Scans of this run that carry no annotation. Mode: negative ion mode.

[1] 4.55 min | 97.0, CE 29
{"peakList": [[52.7,3],[96.8,100]]}

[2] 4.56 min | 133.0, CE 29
{"peakList": [[114.9,2],[132.9,100]]}

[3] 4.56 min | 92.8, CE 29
{"peakList": [[89.9,1],[92.8,100]]}

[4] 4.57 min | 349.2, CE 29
{"peakList": [[207.1,3],[251.0,7],[269.2,1],[287.0,9],[288.3,2],[305.2,3],[313.2,11],[314.3,2],[331.2,100],[332.2,17]]}

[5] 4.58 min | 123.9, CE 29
{"peakList": [[59.8,7],[61.6,57],[78.9,8],[79.6,32],[90.8,11],[97.0,5],[102.9,1],[103.9,3],[104.8,7],[123.8,100]]}

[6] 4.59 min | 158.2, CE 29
{"peakList": [[128.9,1],[158.1,100]]}

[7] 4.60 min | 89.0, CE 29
{"peakList": [[57.9,1],[86.0,1],[88.6,100]]}

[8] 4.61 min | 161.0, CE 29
{"peakList": [[72.8,26],[88.7,18],[100.9,43],[112.8,40],[116.2,15],[116.8,100],[130.8,57],[132.7,50],[143.0,17],[161.0,21]]}

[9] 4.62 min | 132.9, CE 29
{"peakList": [[114.9,2],[133.0,100]]}

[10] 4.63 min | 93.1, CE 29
{"peakList": [[60.9,1],[92.8,100]]}

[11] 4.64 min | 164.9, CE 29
{"peakList": [[73.9,9],[100.8,9],[101.7,13],[120.7,11],[133.0,18],[136.8,44],[146.9,100],[148.0,9],[148.9,25],[164.9,18]]}

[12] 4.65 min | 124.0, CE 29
{"peakList": [[59.7,5],[61.8,74],[79.6,54],[80.7,4],[90.8,6],[92.0,2],[93.0,2],[96.8,6],[104.8,17],[123.9,100]]}

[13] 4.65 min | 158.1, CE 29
{"peakList": [[112.9,1],[113.9,1],[138.9,1],[158.1,100]]}

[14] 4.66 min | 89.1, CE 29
{"peakList": [[59.0,1],[71.0,1],[88.8,100]]}

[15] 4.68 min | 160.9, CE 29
{"peakList": [[72.8,22],[88.7,14],[96.9,19],[100.7,42],[112.7,24],[116.7,100],[130.9,55],[132.6,46],[142.9,15],[160.8,23]]}

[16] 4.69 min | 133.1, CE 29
{"peakList": [[88.9,1],[114.9,2],[132.9,100]]}

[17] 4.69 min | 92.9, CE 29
{"peakList": [[92.0,21],[92.8,100]]}

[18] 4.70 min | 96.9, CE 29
{"peakList": [[52.7,4],[96.8,100]]}

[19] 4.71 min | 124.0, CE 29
{"peakList": [[59.8,11],[61.7,52],[78.6,7],[79.6,48],[80.9,3],[90.8,10],[96.9,6],[104.8,10],[108.9,2],[123.7,100]]}

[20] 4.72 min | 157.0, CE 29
{"peakList": [[113.0,1],[139.0,1],[157.0,100]]}

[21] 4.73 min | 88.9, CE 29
{"peakList": [[87.9,46],[88.8,100]]}

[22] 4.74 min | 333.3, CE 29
{"peakList": [[152.9,5],[217.1,13],[245.0,61],[246.2,12],[271.2,42],[272.1,9],[289.0,12],[314.5,12],[315.1,100],[316.2,21]]}

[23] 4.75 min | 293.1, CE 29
{"peakList": [[221.2,31],[236.1,100],[237.2,1]]}

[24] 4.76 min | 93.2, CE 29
{"peakList": [[60.9,100]]}

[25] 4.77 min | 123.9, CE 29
{"peakList": [[59.9,10],[61.6,45],[77.0,2],[79.2,13],[79.8,28],[90.8,12],[104.9,8],[105.9,3],[108.7,7],[123.7,100]]}

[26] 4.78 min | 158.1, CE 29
{"peakList": [[112.9,1],[129.0,1],[138.9,1],[158.0,100]]}

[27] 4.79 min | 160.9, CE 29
{"peakList": [[72.8,24],[88.8,18],[100.9,35],[112.9,36],[116.6,100],[130.0,18],[130.8,55],[132.7,56],[143.0,25],[160.9,28]]}

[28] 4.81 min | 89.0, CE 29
{"peakList": [[71.0,1],[75.0,1],[76.0,1],[88.8,100]]}

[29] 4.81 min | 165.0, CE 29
{"peakList": [[73.7,16],[101.8,22],[120.8,18],[133.0,30],[136.0,18],[137.0,58],[146.9,100],[148.0,15],[148.9,40],[165.0,38]]}

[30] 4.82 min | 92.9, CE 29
{"peakList": [[72.0,1],[92.7,100]]}

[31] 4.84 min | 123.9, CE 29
{"peakList": [[59.8,11],[61.8,32],[78.9,4],[79.7,21],[90.8,19],[96.6,5],[104.9,6],[107.9,3],[108.9,2],[123.9,100]]}

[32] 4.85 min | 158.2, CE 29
{"peakList": [[112.8,1],[114.8,1],[128.9,1],[139.0,1],[158.0,100]]}

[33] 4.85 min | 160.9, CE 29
{"peakList": [[72.9,29],[82.8,20],[88.7,26],[96.9,20],[100.8,48],[112.9,41],[116.9,100],[130.9,67],[132.9,55],[161.0,21]]}

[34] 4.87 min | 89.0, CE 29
{"peakList": [[87.8,47],[88.9,100]]}

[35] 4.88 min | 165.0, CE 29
{"peakList": [[100.9,13],[101.9,24],[120.9,12],[133.0,19],[136.0,14],[136.9,45],[146.9,100],[147.8,15],[148.9,28],[164.9,20]]}

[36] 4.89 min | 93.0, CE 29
{"peakList": [[72.0,1],[92.7,100]]}

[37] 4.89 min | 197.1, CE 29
{"peakList": [[153.0,41],[178.9,100],[180.9,6]]}

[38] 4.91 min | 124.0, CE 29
{"peakList": [[59.8,7],[61.7,38],[79.6,37],[81.0,3],[90.8,13],[92.9,2],[96.9,10],[104.9,10],[105.9,2],[123.9,100]]}

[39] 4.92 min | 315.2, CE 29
{"peakList": [[238.5,7],[251.0,8],[252.5,9],[253.2,18],[271.1,23],[274.1,11],[286.8,8],[296.3,100],[297.4,36],[315.2,30]]}

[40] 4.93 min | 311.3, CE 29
{"peakList": [[138.9,20],[171.0,35],[172.0,9],[193.1,17],[211.1,15],[274.2,4],[275.3,4],[292.2,21],[293.2,100],[294.3,17]]}

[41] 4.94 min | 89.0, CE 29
{"peakList": [[87.8,49],[88.8,100]]}

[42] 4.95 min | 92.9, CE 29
{"peakList": [[73.0,1],[92.8,100]]}

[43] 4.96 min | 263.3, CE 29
{"peakList": [[96.8,50],[138.9,23],[146.9,33],[157.0,74],[165.0,30],[201.1,24],[219.1,100],[220.1,15],[245.1,85],[246.1,18]]}

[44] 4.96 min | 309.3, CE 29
{"peakList": [[137.0,3],[154.8,8],[171.0,14],[193.1,8],[247.2,22],[248.2,4],[265.3,8],[273.1,3],[291.3,100],[292.3,14]]}

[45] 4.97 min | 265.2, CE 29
{"peakList": [[96.9,3],[142.9,26],[148.9,3],[157.1,2],[203.1,4],[221.1,1],[247.1,100],[248.1,2]]}

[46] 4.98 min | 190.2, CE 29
{"peakList": [[189.3,7],[190.1,100]]}

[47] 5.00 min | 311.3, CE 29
{"peakList": [[139.0,18],[171.0,27],[172.1,2],[193.2,3],[197.0,2],[211.0,9],[249.2,2],[275.2,2],[293.2,100],[294.3,16]]}

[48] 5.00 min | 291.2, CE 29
{"peakList": [[165.1,36],[166.1,3],[247.2,31],[248.3,5],[273.1,100],[274.1,20]]}

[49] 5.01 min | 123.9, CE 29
{"peakList": [[59.8,11],[61.8,22],[79.1,5],[79.8,17],[90.7,18],[105.0,8],[124.0,100]]}

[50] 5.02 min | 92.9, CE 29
{"peakList": [[73.9,1],[92.8,100]]}

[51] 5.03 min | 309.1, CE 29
{"peakList": [[115.0,3],[136.9,4],[153.0,2],[155.0,14],[171.1,10],[193.1,12],[263.1,4],[265.1,4],[291.2,100],[292.2,8]]}

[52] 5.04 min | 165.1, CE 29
{"peakList": [[100.8,14],[102.0,21],[120.8,19],[133.0,16],[135.9,16],[136.9,63],[146.9,100],[148.1,16],[148.9,31],[165.0,46]]}

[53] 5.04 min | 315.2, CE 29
{"peakList": [[161.1,17],[183.1,22],[184.1,30],[196.1,7],[269.3,12],[271.2,37],[272.0,16],[278.2,15],[296.2,100],[297.2,52]]}

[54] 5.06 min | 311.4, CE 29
{"peakList": [[170.9,76],[172.0,8],[183.1,7],[185.0,10],[201.1,50],[275.2,32],[276.1,8],[292.5,12],[293.2,100],[294.2,16]]}

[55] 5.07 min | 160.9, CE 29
{"peakList": [[72.8,19],[88.8,25],[100.7,41],[112.9,73],[114.8,16],[116.9,100],[130.9,77],[132.9,60],[142.9,25],[160.9,27]]}

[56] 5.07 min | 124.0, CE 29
{"peakList": [[59.8,7],[61.6,34],[69.0,1],[79.7,25],[90.8,15],[95.9,1],[96.9,8],[104.9,9],[110.8,1],[123.8,100]]}

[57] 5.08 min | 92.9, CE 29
{"peakList": [[91.9,13],[92.9,100]]}

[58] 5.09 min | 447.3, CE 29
{"peakList": [[148.9,7],[158.8,3],[178.8,2],[241.0,2],[347.1,8],[348.1,2],[417.1,19],[418.2,4],[432.1,4],[447.2,100]]}

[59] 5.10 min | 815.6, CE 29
{"peakList": [[277.2,1],[537.4,68],[538.4,15],[555.4,2],[559.3,100],[560.4,27],[577.4,1]]}

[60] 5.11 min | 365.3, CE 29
{"peakList": [[347.3,100],[348.4,6]]}

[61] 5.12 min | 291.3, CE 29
{"peakList": [[124.9,7],[171.0,12],[185.0,100],[186.1,6],[197.1,14],[209.1,7],[247.1,20],[273.1,55],[274.1,8],[289.2,6]]}

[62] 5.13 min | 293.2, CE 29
{"peakList": [[170.9,24],[184.9,6],[186.0,3],[195.1,2],[197.1,2],[231.1,2],[235.1,1],[248.0,1],[249.2,1],[275.0,100]]}

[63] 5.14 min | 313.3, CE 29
{"peakList": [[149.0,5],[172.9,8],[235.0,7],[251.2,21],[267.3,8],[269.2,100],[270.3,20],[294.6,4],[295.4,12],[296.3,11]]}

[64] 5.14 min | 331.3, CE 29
{"peakList": [[287.2,1],[313.3,100],[314.3,23],[331.3,26]]}

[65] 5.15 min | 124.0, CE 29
{"peakList": [[59.7,7],[61.8,14],[78.9,7],[79.7,12],[90.8,13],[94.9,2],[104.8,9],[109.0,3],[123.9,100]]}

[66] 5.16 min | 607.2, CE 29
{"peakList": [[435.2,3],[463.1,4],[477.1,4],[505.1,5],[518.5,2],[519.1,13],[523.0,100],[537.1,70],[547.1,17],[565.1,36]]}

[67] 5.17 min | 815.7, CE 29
{"peakList": [[277.3,2],[537.4,67],[538.5,13],[555.4,2],[559.4,100],[560.4,27],[577.4,2]]}

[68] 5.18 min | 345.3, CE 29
{"peakList": [[313.2,100],[314.2,23],[327.3,4],[331.2,29],[332.4,8]]}

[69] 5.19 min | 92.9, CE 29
{"peakList": [[73.0,1],[92.9,100]]}

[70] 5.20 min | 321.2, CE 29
{"peakList": [[96.9,3],[140.9,1],[149.0,2],[165.0,7],[207.1,3],[225.0,1],[263.2,6],[277.2,20],[285.2,3],[303.2,100]]}

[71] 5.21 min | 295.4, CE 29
{"peakList": [[171.1,68],[172.1,5],[179.0,5],[185.1,4],[186.0,5],[195.0,5],[198.0,2],[251.2,3],[277.2,100],[278.2,13]]}

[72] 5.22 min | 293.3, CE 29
{"peakList": [[125.0,8],[149.0,7],[185.0,100],[186.1,9],[197.0,35],[209.1,7],[221.1,5],[236.1,15],[249.2,13],[275.1,22]]}

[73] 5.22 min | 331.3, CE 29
{"peakList": [[299.3,7],[300.4,1],[313.3,100],[314.3,22],[331.2,25]]}

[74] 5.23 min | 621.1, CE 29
{"peakList": [[435.3,2],[449.1,2],[477.1,5],[495.1,2],[519.1,6],[533.0,4],[537.2,100],[551.1,18],[561.0,10],[579.0,22]]}

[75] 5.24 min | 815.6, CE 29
{"peakList": [[277.1,1],[537.4,58],[538.5,14],[555.4,2],[559.4,100],[560.5,23],[577.5,2]]}

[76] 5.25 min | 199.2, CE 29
{"peakList": [[180.9,4],[183.0,1],[199.1,100]]}

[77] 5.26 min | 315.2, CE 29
{"peakList": [[251.1,1],[269.2,1],[296.4,17],[297.2,100],[298.3,22]]}

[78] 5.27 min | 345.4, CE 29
{"peakList": [[313.3,100],[314.3,23],[327.3,3],[331.2,27],[332.3,7]]}

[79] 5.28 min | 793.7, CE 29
{"peakList": [[224.9,4],[255.3,1],[537.3,100],[538.3,25],[539.3,1],[555.3,2]]}

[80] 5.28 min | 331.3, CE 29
{"peakList": [[313.4,100],[314.3,21],[331.4,25]]}

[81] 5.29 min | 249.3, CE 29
{"peakList": [[151.0,7],[177.0,1],[205.0,100],[206.0,10],[229.1,2],[231.2,16],[232.1,2],[247.0,13],[249.1,3]]}

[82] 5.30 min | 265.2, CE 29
{"peakList": [[96.6,100],[265.1,3]]}

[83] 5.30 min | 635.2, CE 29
{"peakList": [[449.1,2],[467.2,4],[491.1,3],[509.2,1],[533.2,3],[551.0,100],[575.0,4],[593.1,9]]}

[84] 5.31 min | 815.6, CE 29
{"peakList": [[537.5,53],[538.4,11],[555.4,2],[559.4,100],[560.4,23],[577.5,1]]}

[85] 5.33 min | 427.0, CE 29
{"peakList": [[213.1,100]]}

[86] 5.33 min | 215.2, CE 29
{"peakList": [[196.2,9],[215.1,100]]}

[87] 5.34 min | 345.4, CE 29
{"peakList": [[313.2,100],[314.2,24],[327.3,2],[331.3,26],[332.4,7]]}

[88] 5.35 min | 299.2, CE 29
{"peakList": [[154.9,18],[171.0,23],[172.0,34],[252.6,21],[253.2,59],[254.2,24],[280.3,100],[281.3,57],[283.0,29],[299.2,96]]}

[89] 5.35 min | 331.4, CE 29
{"peakList": [[313.3,100],[314.3,20],[331.3,25]]}

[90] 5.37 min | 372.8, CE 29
{"peakList": [[311.2,100],[328.7,5],[329.4,6],[331.3,4],[341.4,71],[353.3,26],[354.2,12],[355.2,13],[357.0,5],[359.4,27]]}

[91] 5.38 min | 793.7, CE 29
{"peakList": [[225.0,4],[255.3,1],[537.4,100],[538.5,22],[539.4,1],[555.4,2],[700.7,1],[701.7,5],[702.7,2]]}

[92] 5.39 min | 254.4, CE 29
{"peakList": [[179.0,1],[233.6,4],[234.4,19],[235.4,2],[237.1,1],[254.4,100]]}

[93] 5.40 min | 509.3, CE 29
{"peakList": [[252.2,3],[253.3,100],[254.3,98],[255.3,3],[278.2,2]]}

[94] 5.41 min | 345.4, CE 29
{"peakList": [[313.3,100],[314.2,22],[327.3,2],[331.2,27],[332.3,8]]}

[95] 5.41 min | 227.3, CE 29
{"peakList": [[208.1,1],[209.3,5],[227.1,100]]}

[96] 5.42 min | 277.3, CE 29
{"peakList": [[163.0,2],[179.2,6],[191.0,2],[205.1,2],[233.1,100],[234.2,20],[257.2,4],[259.2,36],[260.2,5],[275.2,37]]}

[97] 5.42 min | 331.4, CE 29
{"peakList": [[313.3,100],[314.3,23],[331.3,25]]}

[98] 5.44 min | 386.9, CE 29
{"peakList": [[283.3,11],[325.3,100],[342.3,9],[343.4,8],[354.3,5],[355.4,7],[368.4,8],[369.4,7],[371.3,27],[372.4,11]]}

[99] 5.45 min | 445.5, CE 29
{"peakList": [[191.0,11],[295.3,5],[313.3,100],[314.3,22],[331.3,16],[332.3,4],[415.3,40],[416.3,12],[427.5,14],[428.5,5]]}

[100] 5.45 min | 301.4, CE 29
{"peakList": [[168.9,8],[254.3,13],[255.2,4],[256.2,5],[268.0,7],[273.3,10],[282.5,7],[286.0,100],[287.2,13],[301.3,34]]}

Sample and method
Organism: Nicotiana tabacum
This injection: method: LC-MS negative ion mode, Thermo LTQ; strain: White Burley; material: leaf
Dataset: M-CMV infected Nicotiana tabacum
